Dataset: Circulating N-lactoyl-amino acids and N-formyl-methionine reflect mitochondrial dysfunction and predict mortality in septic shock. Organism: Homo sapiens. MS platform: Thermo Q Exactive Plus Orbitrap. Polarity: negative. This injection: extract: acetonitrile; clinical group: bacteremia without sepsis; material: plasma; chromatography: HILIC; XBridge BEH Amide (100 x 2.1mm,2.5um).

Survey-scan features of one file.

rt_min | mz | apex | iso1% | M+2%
1.89 | 115.040 | 1.4e7 | 6 | -
1.89 | 87.009 | 5.0e6 | 4 | 1
1.93 | 205.044 | 1.1e6 | 11 | 5
1.95 | 115.040 | 1.6e7 | - | -
1.99 | 115.076 | 1.3e6 | 7 | -
2.03 | 165.056 | 3.4e6 | 10 | -
2.03 | 80.917 | 1.8e6 | - | -
2.03 | 78.919 | 1.6e6 | - | -
2.03 | 204.124 | 9.6e5 | 10 | -
2.05 | 173.045 | 9.5e5 | 8 | -
2.07 | 78.919 | 6.7e6 | - | -
2.13 | 140.919 | 1.4e6 | - | -
2.13 | 142.917 | 1.4e6 | - | -
2.13 | 178.844 | 1.2e6 | - | -
2.13 | 180.842 | 1.1e6 | - | -
2.17 | 80.917 | 1.1e7 | - | -
2.17 | 78.919 | 9.3e6 | - | -
2.17 | 422.952 | 2.0e6 | 10 | 99
2.19 | 72.993 | 1.0e6 | 3 | -
2.21 | 121.029 | 1.1e6 | 8 | -
2.23 | 151.051 | 4.7e6 | 8 | -
2.23 | 211.073 | 2.2e6 | - | -
2.25 | 101.025 | 5.2e6 | - | -
2.25 | 582.378 | 2.3e6 | 32 | 7
2.25 | 580.363 | 1.9e6 | 33 | -
2.26 | 141.017 | 3.0e6 | - | -
2.28 | 101.025 | 5.6e6 | 5 | 1
2.28 | 254.623 | 4.1e6 | 30 | -
2.28 | 112.015 | 3.0e6 | 3 | -
2.28 | 107.051 | 1.7e6 | - | -
2.30 | 197.082 | 9.6e5 | - | -
2.32 | 554.347 | 7.8e6 | 29 | 6
2.32 | 343.026 | 3.6e6 | 10 | 2
2.32 | 578.347 | 3.1e6 | 30 | -
2.34 | 131.071 | 4.4e6 | 7 | 1
2.34 | 537.331 | 1.5e6 | 27 | -
2.38 | 101.061 | 1.5e6 | - | -
2.41 | 500.279 | 1.5e6 | - | -
2.47 | 115.040 | 1.3e6 | - | -
2.47 | 116.929 | 9.4e5 | - | -
2.49 | 476.279 | 2.2e6 | 26 | -
2.49 | 194.046 | 1.3e6 | 9 | -
2.51 | 94.981 | 2.6e6 | - | -
2.51 | 204.067 | 1.2e6 | 11 | -
2.55 | 115.040 | 2.1e6 | 7 | -
2.55 | 90.019 | 2.0e6 | - | -
2.55 | 75.009 | 1.3e6 | 3 | -
2.55 | 149.028 | 1.2e6 | - | -
2.55 | 236.093 | 1.2e6 | 12 | -
2.55 | 287.612 | 9.5e5 | 29 | -
2.57 | 94.981 | 4.7e6 | - | -
2.57 | 328.162 | 3.3e6 | 38 | -
2.57 | 172.958 | 2.7e6 | - | -
2.57 | 116.929 | 1.8e6 | - | -
2.57 | 119.017 | 1.5e6 | 4 | 4
2.57 | 206.082 | 1.1e6 | 13 | -
2.59 | 288.620 | 2.2e6 | 30 | -
2.59 | 295.112 | 1.0e6 | 31 | -
2.63 | 87.009 | 5.5e7 | 3 | 1
2.63 | 113.024 | 9.6e5 | 5 | -
2.66 | 90.019 | 3.3e7 | 0 | 1
2.66 | 149.028 | 1.7e6 | 8 | 6
2.70 | 117.056 | 2.9e7 | 6 | -
2.70 | 213.017 | 1.2e6 | 7 | 34
2.76 | 140.047 | 2.0e6 | 6 | -
2.78 | 184.036 | 1.4e6 | 7 | -
2.82 | 87.009 | 2.7e7 | - | -
2.91 | 90.019 | 1.4e7 | - | -
2.97 | 83.025 | 1.2e6 | 4 | -
3.06 | 216.034 | 5.1e6 | 8 | 5
3.10 | 141.017 | 4.1e6 | 4 | -
3.12 | 92.928 | 1.5e6 | - | -
3.16 | 286.925 | 1.1e6 | - | -
3.16 | 288.922 | 1.0e6 | - | -
3.16 | 96.922 | 9.8e5 | - | -
3.18 | 191.020 | 6.5e6 | 6 | 1
3.18 | 129.019 | 5.0e6 | 6 | 1
3.18 | 152.884 | 1.2e6 | - | -
3.18 | 150.887 | 1.2e6 | - | -
3.18 | 127.026 | 9.3e5 | - | -
3.20 | 92.928 | 9.2e6 | - | -
3.20 | 135.031 | 8.6e6 | 6 | -
3.20 | 94.925 | 6.3e6 | - | -
3.20 | 111.020 | 1.4e6 | 5 | -
3.20 | 171.008 | 1.2e6 | 6 | 43
3.22 | 279.039 | 8.5e7 | 10 | 32
3.22 | 243.062 | 8.3e6 | 10 | 1
3.22 | 238.049 | 4.1e6 | 10 | 33
3.22 | 134.895 | 2.8e6 | - | -
3.22 | 96.970 | 1.1e6 | - | -
3.24 | 178.051 | 2.7e6 | 9 | -
3.24 | 177.023 | 1.9e6 | 7 | 5
3.26 | 112.052 | 2.0e7 | 4 | -
3.26 | 263.064 | 1.1e6 | - | -
3.28 | 148.028 | 1.1e7 | 5 | 35
3.28 | 181.051 | 6.5e6 | 10 | 1
3.32 | 92.928 | 6.4e6 | - | -
3.40 | 281.055 | 5.5e6 | 9 | 31
3.46 | 89.025 | 1.5e6 | - | -
3.48 | 305.055 | 9.8e5 | 11 | 30
3.57 | 92.035 | 1.9e6 | - | -
3.63 | 117.056 | 1.4e6 | - | -
3.65 | 262.621 | 2.7e6 | 27 | -
3.67 | 263.628 | 4.4e6 | 29 | -
3.67 | 528.264 | 3.0e6 | 27 | 3
3.69 | 103.040 | 2.5e6 | - | -
3.71 | 263.104 | 5.5e7 | 14 | 1
3.71 | 168.030 | 4.0e6 | 7 | -
3.71 | 145.062 | 2.2e6 | - | -
3.71 | 299.081 | 1.4e6 | 12 | 30
3.71 | 151.026 | 1.2e6 | 5 | -
3.71 | 72.943 | 9.5e5 | - | -
3.71 | 70.946 | 9.4e5 | - | -
3.73 | 106.059 | 3.6e6 | - | -
3.73 | 102.020 | 3.2e6 | 7 | 4
3.73 | 327.072 | 1.4e6 | 14 | -
3.73 | 117.019 | 1.3e6 | 7 | 6
3.75 | 124.991 | 1.0e7 | 2 | 4
3.75 | 218.092 | 5.1e6 | 9 | -
3.75 | 92.035 | 4.6e6 | - | -
3.75 | 215.073 | 4.3e6 | 9 | -
3.75 | 75.009 | 3.2e6 | 3 | 18
3.75 | 144.067 | 1.3e6 | 8 | -
3.75 | 221.111 | 1.3e6 | - | -
3.75 | 116.035 | 1.2e6 | 9 | 8
3.75 | 311.071 | 1.1e6 | - | -
3.75 | 217.096 | 1.1e6 | - | -
3.75 | 167.046 | 1.0e6 | - | -
3.75 | 214.077 | 1.0e6 | - | -
3.75 | 142.051 | 9.4e5 | 11 | -
3.77 | 103.040 | 4.2e7 | 4 | 1
3.77 | 195.033 | 2.3e7 | 6 | 4
3.77 | 89.025 | 6.6e6 | 3 | -
3.77 | 101.025 | 3.3e6 | - | -
3.77 | 255.233 | 1.8e6 | 17 | -
3.77 | 300.040 | 1.2e6 | - | -
3.77 | 107.062 | 1.1e6 | - | -
3.77 | 73.030 | 1.0e6 | - | -
3.77 | 85.005 | 1.0e6 | - | -
3.79 | 89.025 | 6.2e6 | 4 | -
3.79 | 94.925 | 5.2e6 | - | -
3.79 | 464.302 | 3.5e6 | 30 | 5
3.79 | 194.046 | 1.1e6 | 8 | 11
3.83 | 225.024 | 3.5e6 | - | -
3.85 | 126.905 | 3.2e7 | - | -
3.85 | 92.928 | 1.2e7 | - | -
3.85 | 94.925 | 8.7e6 | - | -
3.85 | 526.762 | 3.4e6 | 8 | -
3.85 | 440.860 | 2.8e6 | 12 | -
3.85 | 398.850 | 1.9e6 | - | -
3.85 | 96.922 | 1.6e6 | - | -
3.85 | 208.935 | 1.5e6 | - | -
3.85 | 229.048 | 1.4e6 | 7 | 38
3.85 | 162.842 | 1.4e6 | - | -
3.85 | 164.840 | 1.1e6 | - | -
3.87 | 134.895 | 9.4e6 | - | -
3.87 | 144.103 | 4.5e6 | 8 | -
3.87 | 568.773 | 2.9e6 | 12 | -
3.87 | 136.892 | 2.8e6 | - | -
3.87 | 96.970 | 1.5e6 | - | -
3.87 | 648.739 | 1.2e6 | - | -
3.87 | 206.095 | 1.2e6 | 7 | 35
3.87 | 135.895 | 1.1e6 | - | -
3.87 | 627.375 | 9.6e5 | 35 | -
3.87 | 670.721 | 9.6e5 | 11 | 31
3.87 | 213.017 | 9.5e5 | - | -
3.89 | 269.067 | 1.9e7 | 14 | -
3.89 | 305.043 | 1.7e6 | - | -
3.89 | 308.078 | 1.3e6 | 17 | -
3.93 | 170.119 | 1.8e7 | 10 | -
3.93 | 117.056 | 1.2e6 | - | -
3.93 | 235.073 | 9.7e5 | - | -
4.03 | 300.040 | 1.6e6 | 9 | -
4.03 | 83.025 | 1.2e6 | 4 | -
4.05 | 89.024 | 8.8e6 | - | -
4.05 | 82.954 | 2.6e6 | - | -
4.05 | 327.652 | 1.1e6 | - | -
4.05 | 84.951 | 9.3e5 | - | -
4.07 | 203.083 | 2.3e7 | 12 | -
4.07 | 261.041 | 2.0e6 | 12 | 31
4.09 | 92.035 | 2.5e8 | 0 | 1
4.09 | 216.981 | 2.9e6 | 8 | -
4.09 | 131.035 | 1.1e6 | - | -
4.11 | 164.072 | 1.2e8 | 10 | -
4.11 | 199.038 | 1.1e7 | 5 | 30
4.11 | 261.079 | 3.5e6 | 12 | -
4.11 | 147.045 | 2.7e6 | 9 | -
4.11 | 264.089 | 2.7e6 | 6 | -
4.11 | 215.033 | 2.0e6 | 5 | 23
4.11 | 105.047 | 1.9e6 | - | -
4.11 | 357.067 | 1.5e6 | - | -
4.11 | 291.996 | 1.4e6 | - | -
4.11 | 196.048 | 1.3e6 | - | -
4.11 | 270.975 | 9.9e5 | - | -
4.13 | 89.025 | 5.9e8 | 3 | 1
4.13 | 92.035 | 5.5e8 | 0 | 1
4.13 | 190.052 | 3.3e7 | 3 | 1
4.13 | 187.042 | 2.0e7 | 7 | 2
4.13 | 193.062 | 1.3e7 | - | -
4.13 | 189.056 | 8.6e6 | - | -
4.13 | 223.082 | 5.4e6 | 11 | 2
4.13 | 186.046 | 5.2e6 | 8 | 29
4.13 | 192.066 | 3.4e6 | - | -
4.13 | 182.066 | 2.3e6 | - | -
4.13 | 224.022 | 2.1e6 | - | -
4.13 | 87.009 | 2.1e6 | - | -
4.13 | 204.048 | 2.0e6 | 6 | -
4.13 | 288.986 | 1.7e6 | - | -
4.13 | 221.012 | 1.6e6 | - | -
4.13 | 179.056 | 1.5e6 | - | -
4.13 | 163.061 | 1.3e6 | 20 | -
4.13 | 328.140 | 1.2e6 | 13 | -
4.13 | 222.030 | 1.1e6 | - | -
4.13 | 360.077 | 1.1e6 | - | -
4.13 | 185.076 | 9.9e5 | - | -
4.13 | 227.032 | 9.8e5 | - | -
4.15 | 155.002 | 1.8e6 | - | -
4.15 | 279.099 | 1.5e6 | - | -
4.15 | 207.078 | 1.0e6 | 10 | -
4.17 | 103.040 | 7.0e6 | - | -
4.17 | 203.064 | 1.9e6 | - | -
4.17 | 206.074 | 1.5e6 | - | -
4.23 | 283.039 | 1.5e6 | - | -
4.24 | 130.087 | 1.3e8 | 7 | -
4.24 | 189.040 | 2.8e7 | 8 | 1
4.24 | 73.030 | 1.6e6 | 3 | -
4.24 | 201.058 | 1.6e6 | - | -
4.24 | 204.068 | 1.2e6 | 3 | -
4.26 | 269.055 | 1.0e6 | 8 | 34
4.28 | 130.051 | 8.3e6 | 6 | -
4.28 | 88.041 | 2.2e6 | - | -
4.28 | 135.068 | 2.1e6 | - | -
4.28 | 811.824 | 1.1e6 | 16 | 35
4.28 | 73.030 | 9.8e5 | 5 | -
4.32 | 119.035 | 1.9e7 | 4 | 1
4.32 | 243.062 | 1.5e7 | 10 | 1
4.36 | 183.016 | 1.6e7 | 5 | -
4.36 | 218.103 | 2.7e6 | 9 | -
4.36 | 165.005 | 1.3e6 | 6 | -
4.40 | 149.046 | 3.0e7 | 0 | 1
4.40 | 158.082 | 7.6e6 | 7 | -
4.42 | 89.025 | 1.6e7 | - | -
4.42 | 150.049 | 1.6e6 | 17 | -
4.44 | 130.087 | 8.3e7 | 7 | -
4.44 | 233.026 | 1.7e6 | 7 | 36
4.46 | 141.017 | 6.9e6 | - | -
4.46 | 346.089 | 2.4e6 | 11 | 2
4.46 | 128.072 | 1.3e6 | 5 | 6
4.48 | 160.062 | 8.0e6 | 7 | 1
4.52 | 256.060 | 5.2e6 | 8 | 32
4.52 | 151.061 | 3.6e6 | 5 | -
4.52 | 133.051 | 1.5e6 | 5 | -
4.52 | 187.038 | 1.2e6 | 6 | 36
4.54 | 116.035 | 4.8e6 | 4 | -
4.54 | 130.051 | 4.7e6 | 5 | -
4.54 | 369.134 | 2.1e6 | 21 | 4
4.54 | 82.954 | 1.8e6 | - | -
4.54 | 285.062 | 1.2e6 | 11 | 11
4.56 | 148.044 | 2.9e7 | - | -
4.56 | 75.009 | 2.9e6 | 2 | 4
4.56 | 142.051 | 2.4e6 | 7 | -
4.56 | 150.040 | 1.3e6 | 6 | -
4.56 | 77.021 | 1.2e6 | - | -
4.58 | 144.030 | 3.2e6 | 5 | -
4.58 | 126.020 | 2.1e6 | 5 | -
4.60 | 151.007 | 2.2e6 | 4 | 4
4.62 | 171.041 | 2.1e6 | 8 | 1
4.62 | 302.661 | 1.9e6 | 35 | -
4.64 | 328.107 | 4.7e6 | 12 | 4
4.64 | 394.029 | 4.4e6 | 14 | 8
4.64 | 350.039 | 2.6e6 | 14 | 7
4.64 | 454.050 | 2.1e6 | 17 | 8
4.64 | 239.025 | 1.7e6 | 9 | 6
4.68 | 139.026 | 1.3e6 | - | -
4.76 | 171.041 | 1.8e6 | 9 | -
4.78 | 182.032 | 1.1e8 | 6 | 1
4.78 | 180.067 | 1.7e7 | 9 | 1
4.78 | 165.005 | 8.8e6 | 6 | 1
4.78 | 183.029 | 1.9e6 | 4 | -
4.80 | 139.026 | 1.2e7 | 5 | 1
4.80 | 387.053 | 4.0e6 | 8 | 2
4.80 | 96.021 | 2.4e6 | 3 | -
4.80 | 592.075 | 1.3e6 | 17 | -
4.80 | 82.954 | 1.2e6 | - | -
4.84 | 83.025 | 1.3e6 | - | -
4.86 | 199.969 | 9.3e6 | 3 | 9
4.86 | 117.075 | 8.1e6 | 2 | -
4.86 | 326.088 | 4.7e6 | 15 | 2
4.86 | 146.082 | 1.0e6 | - | -
4.88 | 116.072 | 1.5e8 | 0 | -
4.88 | 329.029 | 1.2e6 | 6 | -
4.90 | 128.035 | 6.3e7 | 0 | 1
4.90 | 146.046 | 1.5e7 | 5 | 1
4.90 | 117.075 | 8.6e6 | 2 | -
4.90 | 308.099 | 4.8e6 | 12 | 2
4.90 | 129.039 | 3.4e6 | 2 | -
4.90 | 271.004 | 3.4e6 | 4 | 8
4.90 | 249.022 | 1.6e6 | - | -
4.90 | 377.097 | 1.1e6 | - | -
4.92 | 83.025 | 1.3e6 | - | -
4.94 | 105.019 | 1.4e6 | - | -
4.94 | 101.061 | 9.4e5 | - | -
5.00 | 92.035 | 9.0e6 | - | -
5.00 | 101.025 | 1.5e6 | - | -
5.02 | 105.019 | 1.4e7 | 4 | 1
5.02 | 141.017 | 1.1e7 | 5 | -
5.02 | 160.061 | 1.7e6 | - | -
5.02 | 128.072 | 1.7e6 | 5 | -
5.02 | 142.051 | 1.3e6 | - | -
5.02 | 103.004 | 1.2e6 | - | -
5.04 | 114.056 | 1.0e8 | 4 | -
5.04 | 124.007 | 5.6e7 | 2 | 5
5.04 | 71.014 | 9.6e6 | - | -
5.04 | 196.059 | 3.5e6 | 10 | -
5.04 | 304.071 | 2.9e6 | 7 | 4
5.04 | 314.119 | 2.8e6 | 5 | -
5.04 | 310.091 | 1.6e6 | - | -
5.04 | 242.052 | 1.3e6 | - | -
5.04 | 285.083 | 1.0e6 | 11 | -
5.04 | 79.957 | 9.5e5 | - | -
5.05 | 294.120 | 3.4e7 | 12 | 2
5.05 | 113.024 | 2.7e7 | - | -
5.05 | 300.140 | 1.9e7 | 5 | 2
5.05 | 119.035 | 1.8e7 | - | -
5.05 | 123.048 | 9.1e6 | - | -
5.05 | 131.035 | 5.6e6 | - | -
5.05 | 175.072 | 3.2e6 | - | -
5.05 | 136.052 | 2.9e6 | - | -
5.05 | 187.072 | 2.4e6 | 8 | -
5.05 | 220.050 | 2.1e6 | - | -
5.05 | 299.136 | 1.1e6 | - | -
5.05 | 360.131 | 1.0e6 | 17 | -
5.07 | 74.024 | 2.0e7 | - | -
5.07 | 85.030 | 5.3e6 | - | -
5.07 | 181.072 | 5.3e6 | 6 | -
5.07 | 351.141 | 3.8e6 | 15 | -
5.07 | 171.077 | 3.7e6 | 9 | -
5.07 | 357.161 | 2.3e6 | 10 | -
5.07 | 100.031 | 1.9e6 | - | -
5.07 | 83.014 | 1.5e6 | - | -
5.07 | 132.067 | 1.5e6 | - | -
5.07 | 292.140 | 1.1e6 | 13 | 23
5.09 | 89.025 | 6.2e7 | 4 | 2
5.09 | 215.033 | 6.1e7 | 7 | 32
5.09 | 221.053 | 3.5e7 | - | -
5.09 | 71.014 | 3.0e7 | - | -
5.09 | 101.025 | 2.9e7 | - | -
5.09 | 149.055 | 1.2e7 | - | -
5.09 | 223.050 | 1.1e7 | - | -
5.09 | 95.014 | 4.4e6 | - | -
5.09 | 401.697 | 2.7e6 | 42 | -
5.09 | 311.666 | 2.4e6 | 27 | -
5.09 | 184.098 | 2.0e6 | 10 | -
5.09 | 404.708 | 1.5e6 | 39 | -
5.09 | 494.739 | 1.1e6 | - | -
5.09 | 75.000 | 1.1e6 | - | -
5.09 | 491.729 | 9.6e5 | 55 | -
5.11 | 132.030 | 9.2e6 | 5 | -
5.11 | 299.098 | 3.8e6 | 13 | -
5.11 | 177.040 | 2.7e6 | 7 | 15
5.11 | 305.119 | 2.1e6 | - | -
5.11 | 120.038 | 1.6e6 | - | -
5.11 | 114.020 | 1.1e6 | - | -
5.11 | 145.062 | 1.0e6 | - | -
5.13 | 74.024 | 2.2e7 | - | -
5.13 | 85.030 | 6.6e6 | 7 | 17
5.13 | 89.043 | 4.1e6 | - | -
5.13 | 196.073 | 3.7e6 | 10 | -
5.13 | 216.099 | 3.6e6 | - | -
5.13 | 125.024 | 2.2e6 | 7 | -
5.15 | 92.035 | 4.8e7 | - | -
5.15 | 149.045 | 2.9e7 | 6 | 1
5.15 | 155.046 | 3.5e6 | 7 | 3
5.15 | 311.110 | 1.6e6 | - | -
5.15 | 319.115 | 1.5e6 | 15 | -
5.15 | 270.062 | 9.8e5 | - | -
5.15 | 317.129 | 9.5e5 | - | -
5.17 | 179.056 | 1.7e8 | 7 | 1
5.17 | 185.076 | 9.7e7 | 0 | 1
5.17 | 89.025 | 7.9e7 | - | -
5.17 | 113.024 | 5.7e7 | 6 | 1
5.17 | 101.025 | 4.0e7 | 5 | 1
5.17 | 71.014 | 3.8e7 | 4 | 2
5.17 | 161.046 | 3.8e7 | 7 | 1
5.17 | 119.035 | 3.5e7 | - | -
5.17 | 118.041 | 3.3e7 | - | -
5.17 | 143.035 | 2.7e7 | 6 | 1
5.17 | 239.077 | 2.5e7 | 8 | -
5.17 | 167.066 | 2.3e7 | - | -
5.17 | 105.038 | 2.2e7 | - | -
5.17 | 149.055 | 1.5e7 | - | -
5.17 | 245.097 | 1.5e7 | 2 | 2
5.17 | 131.035 | 1.2e7 | 5 | 1
5.17 | 87.009 | 1.0e7 | 4 | 3
5.17 | 365.140 | 9.4e6 | 6 | 3
5.17 | 139.051 | 8.6e6 | 6 | -
5.17 | 359.120 | 8.5e6 | 12 | 3
5.17 | 222.062 | 8.0e6 | 9 | 2
5.17 | 136.052 | 6.2e6 | - | -
5.17 | 184.073 | 6.1e6 | - | -
